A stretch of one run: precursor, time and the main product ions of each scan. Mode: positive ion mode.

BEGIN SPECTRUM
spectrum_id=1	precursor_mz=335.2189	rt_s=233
# mass	Relative [%]
95.0759	2
123.1176	2
149.0599	2
150.0596	3
151.0656	4
171.0673	2
188.0352	2
188.1310	2
189.1081	2
191.0928	2
195.1750	2
200.0345	2
217.1187	2
223.2137	2
235.0945	2
247.1689	2
277.1076	2
279.2520	2
290.1567	2
290.8773	2
295.0573	2
313.0486	2
315.1827	2
315.2491	2
317.2126	3
333.1592	5
333.2051	13
335.2213	100
END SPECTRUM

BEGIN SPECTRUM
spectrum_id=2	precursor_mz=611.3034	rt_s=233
# mass	Relative [%]
119.0860	5
185.0859	6
195.0947	4
265.1411	8
269.1429	5
289.1980	4
296.1403	6
301.1128	8
309.2042	6
319.1838	7
335.2073	4
338.1716	4
365.1378	19
365.2040	4
365.2277	4
366.1376	6
367.2101	5
373.1759	6
379.2034	5
408.2017	4
423.2003	9
424.2073	4
437.2192	4
575.3093	4
609.2861	6
609.3311	11
609.3506	12
611.3091	100
END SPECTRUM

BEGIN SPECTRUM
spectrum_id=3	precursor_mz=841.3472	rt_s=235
# mass	Relative [%]
123.0356	2
181.1002	1
235.1435	2
279.1742	2
339.2019	2
357.1996	1
399.2155	2
419.2258	2
451.2135	2
459.2352	1
507.2602	2
531.2915	1
541.2349	2
601.2551	2
602.2657	1
661.8149	1
687.1005	1
721.3054	3
722.3144	1
781.3181	12
782.3259	5
783.3176	2
784.3275	1
821.4792	2
838.4388	1
839.3682	2
839.4544	3
841.3448	100
END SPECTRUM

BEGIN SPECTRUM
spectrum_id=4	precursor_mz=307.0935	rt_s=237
# mass	Relative [%]
97.0906	3
107.0815	4
115.0762	3
125.1054	6
127.0709	3
127.1135	3
149.0601	4
151.0757	3
157.0976	4
167.1085	3
172.9445	3
173.1343	3
204.0950	3
211.1371	3
217.1393	3
221.1137	8
222.0974	3
230.1151	4
233.1195	4
238.1233	3
263.0776	5
263.2026	4
264.0716	4
285.1468	3
288.2399	3
299.1563	4
305.1703	11
307.0934	100
END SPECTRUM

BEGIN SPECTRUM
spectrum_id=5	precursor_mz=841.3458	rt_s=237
# mass	Relative [%]
171.1052	1
193.0988	1
195.1273	1
221.1322	1
279.1751	2
280.1724	1
339.1955	2
363.1949	1
400.2201	1
494.2700	1
497.2536	1
527.2461	1
541.2441	1
579.2744	1
599.3087	1
601.2661	1
602.2640	1
618.4528	1
661.2736	1
721.3047	5
722.3093	2
781.3250	12
782.3341	4
783.3398	2
838.0814	1
839.4704	1
839.5686	1
841.3442	100
END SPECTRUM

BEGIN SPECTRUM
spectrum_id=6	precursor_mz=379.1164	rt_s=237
# mass	Relative [%]
125.0951	5
141.0718	5
167.1035	7
179.1064	5
183.1021	5
193.1142	5
201.0506	5
217.1162	6
219.1347	5
233.1435	5
237.1467	5
239.0369	5
239.1284	6
245.0698	5
249.2225	5
258.0744	5
259.1056	5
264.1508	6
275.1779	5
277.1161	5
305.1166	5
328.0605	6
343.2733	6
359.2205	5
364.3426	5
367.2042	5
377.2249	27
379.1158	100
END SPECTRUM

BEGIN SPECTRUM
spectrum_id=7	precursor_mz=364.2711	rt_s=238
# mass	Relative [%]
90.0864	100
133.0964	8
153.1244	8
171.1117	8
181.0491	7
197.1668	16
201.1566	9
209.1512	10
249.2054	12
250.2143	7
250.9973	7
251.0486	10
252.0358	8
258.0786	8
263.1396	7
285.1736	8
297.0999	7
306.7394	17
312.1872	8
312.2288	52
313.2324	8
344.3182	8
345.1982	8
345.9428	9
348.2585	8
362.0387	7
362.2392	20
364.2657	27
END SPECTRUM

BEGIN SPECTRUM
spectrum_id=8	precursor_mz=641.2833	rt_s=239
# mass	Relative [%]
155.0983	11
173.0967	9
177.0905	7
177.1138	5
213.1332	6
221.1403	5
227.1213	9
245.0761	5
250.9800	5
267.1236	6
295.2074	5
319.1364	5
365.1422	5
371.2214	5
379.1130	7
405.2796	5
426.1411	5
435.1887	5
453.1845	16
454.1783	9
471.1873	17
474.2543	5
483.2406	9
535.8109	5
545.2667	5
638.3656	9
639.3310	20
641.2822	100
END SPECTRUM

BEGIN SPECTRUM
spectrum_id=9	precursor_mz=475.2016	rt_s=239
# mass	Relative [%]
117.0859	21
119.0807	12
155.0815	12
163.0734	51
167.0837	14
180.0694	15
185.0625	12
191.1375	12
193.0902	19
199.1470	12
223.0949	14
241.1485	13
248.0984	15
261.1720	12
264.1540	12
267.1392	15
275.1201	11
291.2102	13
317.1336	22
357.1666	16
375.2113	12
415.1888	22
428.2411	17
473.2520	41
473.2762	48
473.3101	41
473.3684	17
475.2072	100
END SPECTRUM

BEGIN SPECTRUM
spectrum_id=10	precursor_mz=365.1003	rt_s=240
# mass	Relative [%]
81.0641	1
90.0874	8
91.0891	2
149.0585	1
162.9797	2
167.1082	2
179.0687	1
180.9845	2
191.1172	2
195.1008	2
203.1826	2
221.1307	1
236.1219	1
241.1389	2
249.2096	2
301.2420	2
302.1298	1
306.7385	3
309.2213	4
312.2240	3
313.2353	2
327.2302	2
345.2322	2
363.1695	3
363.2109	4
363.2487	3
363.2902	1
365.1002	100
END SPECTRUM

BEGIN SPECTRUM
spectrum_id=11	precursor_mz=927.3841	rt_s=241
# mass	Relative [%]
193.0948	1
223.1143	1
229.1537	1
265.1811	1
268.2652	2
305.1833	1
361.2407	1
371.2943	1
371.3304	1
443.2390	1
447.2109	1
517.3499	1
519.2865	1
547.3545	2
567.2499	1
596.2988	1
607.3887	1
627.2795	2
687.2911	1
688.3019	1
747.3243	3
807.3388	5
808.3544	2
867.3664	16
868.3608	5
869.3676	2
923.4659	1
927.3815	100
END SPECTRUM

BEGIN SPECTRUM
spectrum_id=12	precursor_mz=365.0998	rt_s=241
# mass	Relative [%]
87.0738	6
90.0869	48
91.0920	11
93.0636	6
105.0859	10
133.1014	11
134.9835	9
139.1423	7
162.9755	7
180.9885	53
197.1648	11
199.0044	14
207.1369	6
212.0938	10
220.1359	7
223.1641	6
233.1444	8
237.0455	16
237.1065	7
249.2046	9
261.1107	6
263.0815	7
307.2421	9
309.2153	6
311.1268	15
312.2350	15
363.2199	32
365.1007	100
END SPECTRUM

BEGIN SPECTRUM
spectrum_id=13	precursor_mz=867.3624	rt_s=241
# mass	Relative [%]
143.1135	3
166.0945	3
268.2631	15
280.1424	4
287.1085	3
317.1838	4
325.0974	4
365.2010	3
371.3314	4
372.3375	3
406.1537	3
437.1970	6
453.1570	3
454.1514	4
486.2701	3
521.3455	3
549.3685	3
551.3301	3
583.7839	3
596.2998	3
606.3170	3
747.3051	3
775.7261	3
807.3437	15
808.3467	7
863.4866	4
865.5078	3
867.3607	100
END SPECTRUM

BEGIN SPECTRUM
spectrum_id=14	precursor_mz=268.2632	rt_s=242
# mass	Relative [%]
85.0630	2
93.0658	2
95.0810	3
105.0666	2
107.0826	1
125.0948	3
149.0547	2
155.1057	2
157.0107	2
159.1196	1
161.1317	2
166.1299	1
175.1467	2
178.0050	1
195.1314	2
199.0859	2
211.2053	2
212.1944	2
221.1908	2
231.1357	1
233.1866	2
237.1526	2
245.0902	2
249.1425	3
251.2063	1
257.9012	2
259.1523	1
268.2642	100
END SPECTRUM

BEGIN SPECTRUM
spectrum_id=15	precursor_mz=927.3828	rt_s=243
# mass	Relative [%]
182.1049	1
231.2147	1
268.2613	1
371.3206	2
371.3740	1
372.3314	1
393.2304	1
437.1999	2
473.1443	1
517.2694	1
545.3420	1
568.2560	1
609.2261	1
627.2699	2
687.2842	1
747.3208	4
807.3399	4
808.3466	3
867.3630	16
868.3660	6
869.3693	1
869.4384	1
870.3638	1
923.5344	1
925.3780	1
925.4755	1
925.5244	1
927.3804	100
END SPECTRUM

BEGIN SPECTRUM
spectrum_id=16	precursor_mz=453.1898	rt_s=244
# mass	Relative [%]
85.0229	4
100.0696	4
126.0950	4
127.0571	5
133.1008	9
167.1399	4
177.0044	4
185.1319	4
187.1476	7
199.0957	4
203.1301	5
222.1331	5
234.1197	6
269.0960	4
295.1609	5
297.1555	4
315.1298	4
351.1879	5
362.2943	5
369.1886	6
377.1770	4
415.2834	4
421.3034	6
435.3146	5
451.2218	9
451.2618	16
451.2920	8
453.1865	100
END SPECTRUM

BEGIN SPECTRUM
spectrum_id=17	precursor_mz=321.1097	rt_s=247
# mass	Relative [%]
81.0653	5
89.0187	13
90.0938	7
100.0795	5
105.0267	7
135.0248	10
139.0564	7
146.0560	5
147.1086	7
163.0669	6
165.0943	5
176.0870	9
199.0956	7
203.1417	7
246.0602	7
247.0790	6
247.9776	8
256.1506	8
267.0862	7
279.0949	8
282.1457	10
301.2180	8
302.2169	10
304.1519	11
304.2359	8
319.1690	17
319.2091	6
321.1096	100
END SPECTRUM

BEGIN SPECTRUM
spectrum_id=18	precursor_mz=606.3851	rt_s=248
# mass	Relative [%]
133.0826	6
142.0783	7
143.0866	6
154.0817	17
173.1314	6
181.0484	5
222.1284	6
227.1243	8
311.1222	6
335.2130	8
337.1069	14
365.1368	7
365.2130	5
393.2314	6
396.3070	11
408.3147	12
409.3134	9
423.3373	5
425.3443	8
426.3228	100
427.3232	36
428.3292	8
446.3453	6
585.3705	6
587.3850	6
603.3572	10
603.3925	15
604.3869	10
END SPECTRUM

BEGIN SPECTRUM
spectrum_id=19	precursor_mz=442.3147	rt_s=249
# mass	Relative [%]
107.0783	4
113.9563	3
127.0354	2
141.1244	2
155.1408	3
164.0983	2
175.0770	3
176.1502	2
195.1697	2
197.0985	2
229.9401	4
235.0369	3
244.1786	4
252.9345	3
264.1659	2
271.1336	2
277.1411	3
283.1714	5
312.1088	3
345.2717	2
367.1423	3
369.1937	4
398.1287	10
400.1872	3
403.1281	3
424.3307	2
440.1820	3
442.3144	100
END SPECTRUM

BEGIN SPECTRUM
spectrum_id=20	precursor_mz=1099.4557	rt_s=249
# mass	Relative [%]
149.0676	1
173.1057	1
205.0999	2
316.2135	1
357.2262	1
376.1974	1
478.2614	1
493.2812	2
619.2931	1
657.7997	1
679.3077	1
785.4584	1
829.4777	1
859.3613	1
860.3835	2
919.3976	3
979.4156	2
979.4781	1
980.4159	1
981.4215	1
1039.3478	1
1039.4265	7
1040.3918	2
1040.4426	3
1041.4327	2
1042.4359	1
1095.5127	1
1099.4545	100
END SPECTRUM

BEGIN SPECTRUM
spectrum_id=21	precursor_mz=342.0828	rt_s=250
# mass	Relative [%]
105.0291	85
106.0340	6
149.0567	100
150.0610	10
151.0657	2
163.0739	5
182.9740	2
194.9692	2
195.0089	3
196.9542	3
200.9826	4
212.9835	6
220.9905	2
238.9997	14
239.9983	2
254.2107	2
257.0061	3
265.0146	16
266.0145	2
267.0188	8
281.0315	7
283.0257	80
284.0309	9
285.0270	10
286.0279	2
338.1131	2
340.1130	5
342.0829	17
END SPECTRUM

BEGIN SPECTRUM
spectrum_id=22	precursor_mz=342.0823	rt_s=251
# mass	Relative [%]
105.0293	100
106.0323	5
149.0566	94
150.0610	8
163.0730	7
182.9697	7
194.9725	4
196.9494	4
200.9841	3
212.9810	6
220.9951	2
226.9762	1
238.9993	16
240.0057	2
257.0143	3
263.0283	2
265.0150	18
266.0202	2
267.0169	9
269.0184	2
281.0264	5
282.9843	2
283.0257	83
284.0277	15
285.0298	9
287.0231	2
288.0228	2
340.1144	7
END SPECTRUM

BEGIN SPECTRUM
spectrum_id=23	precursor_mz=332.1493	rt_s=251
# mass	Relative [%]
105.0289	7
149.0571	100
150.0599	13
197.0099	3
215.0227	3
267.0554	2
285.0640	3
315.1277	1
END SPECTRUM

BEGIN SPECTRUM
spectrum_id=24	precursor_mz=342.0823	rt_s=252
# mass	Relative [%]
105.0295	85
106.0328	4
149.0570	100
150.0601	9
163.0729	10
182.9719	4
194.9809	2
195.9506	2
196.9552	2
200.9839	4
212.9816	7
220.9855	4
226.9895	3
237.0056	2
238.9995	25
240.2274	2
257.0075	2
265.0163	16
266.0173	2
267.0169	5
281.0242	4
283.0262	75
284.0294	9
285.0275	14
286.0306	2
287.0226	4
340.1165	5
342.0829	15
END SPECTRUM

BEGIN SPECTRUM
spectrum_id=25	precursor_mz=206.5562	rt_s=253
# mass	Relative [%]
81.0270	4
105.0293	100
107.0310	5
149.0931	7
152.9839	6
160.9857	6
164.1261	6
179.0030	15
182.9768	12
194.9774	6
195.1242	7
197.0064	18
200.9806	11
204.0536	12
END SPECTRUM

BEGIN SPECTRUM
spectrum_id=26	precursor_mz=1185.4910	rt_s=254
# mass	Relative [%]
79.0485	1
221.1375	1
233.1356	1
235.1252	1
265.1680	1
363.2307	1
450.7944	1
538.2512	1
573.3531	1
646.0486	1
664.3987	1
707.3205	1
766.3603	1
825.3613	1
868.3698	1
945.4134	2
946.4069	1
1005.4254	3
1006.4258	1
1065.3853	1
1065.4442	4
1066.4542	3
1125.4751	7
1126.4854	4
1127.4744	1
1153.3170	1
1181.5022	1
1185.4922	100
END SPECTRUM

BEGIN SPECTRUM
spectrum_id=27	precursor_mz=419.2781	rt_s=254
# mass	Relative [%]
95.0786	2
99.1094	2
107.0815	4
115.0645	2
139.0724	2
143.0958	3
149.0133	2
149.0552	2
156.0745	3
175.0087	3
180.9871	3
194.1064	2
209.0069	3
238.0791	3
249.1506	2
268.0375	2
275.0835	3
277.1947	2
320.1513	3
387.1646	2
399.1067	2
401.2224	3
401.2604	3
412.0393	2
412.2105	2
417.2142	6
417.2612	24
419.2774	100
END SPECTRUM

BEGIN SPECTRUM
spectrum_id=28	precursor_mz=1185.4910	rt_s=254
# mass	Relative [%]
185.0953	1
194.1045	1
269.1313	1
276.2137	1
395.2435	1
551.3759	1
661.3389	1
765.3648	1
825.3690	1
885.3966	1
890.7289	1
945.4150	2
946.4176	1
1005.4356	4
1006.4562	1
1007.4589	1
1065.4016	1
1065.4567	3
1065.5916	1
1066.4597	3
1125.4738	7
1126.4692	4
1127.4885	3
1141.0907	1
1181.5013	1
1182.5565	1
1183.6002	1
1185.4944	100
END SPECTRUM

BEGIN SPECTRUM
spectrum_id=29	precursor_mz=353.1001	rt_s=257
# mass	Relative [%]
133.9686	1
143.0907	1
144.0143	1
162.0978	1
193.1252	1
197.0068	1
233.0775	100
234.0802	16
267.1660	1
270.1518	1
285.2375	1
322.2190	1
332.1388	1
335.2238	1
335.2897	1
351.1707	2
351.2130	2
351.2514	3
353.1019	73
END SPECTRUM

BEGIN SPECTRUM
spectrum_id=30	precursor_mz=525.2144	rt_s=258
# mass	Relative [%]
89.0568	5
121.0951	3
137.0913	3
143.0986	3
153.0932	2
157.0813	3
191.1463	3
193.1565	3
209.1351	2
250.1443	2
261.1061	3
263.0065	3
267.1587	2
271.1791	2
305.1009	6
310.2262	2
403.1781	4
409.1236	4
471.3440	2
487.3019	2
487.3418	2
489.3580	6
505.3611	3
522.2787	4
522.3214	4
523.2870	4
523.3464	3
525.2086	100
END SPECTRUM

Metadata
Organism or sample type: Homo sapiens
Acquired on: maXis
Material: skin
Clinical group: healthy
Title: DrugMetabolism
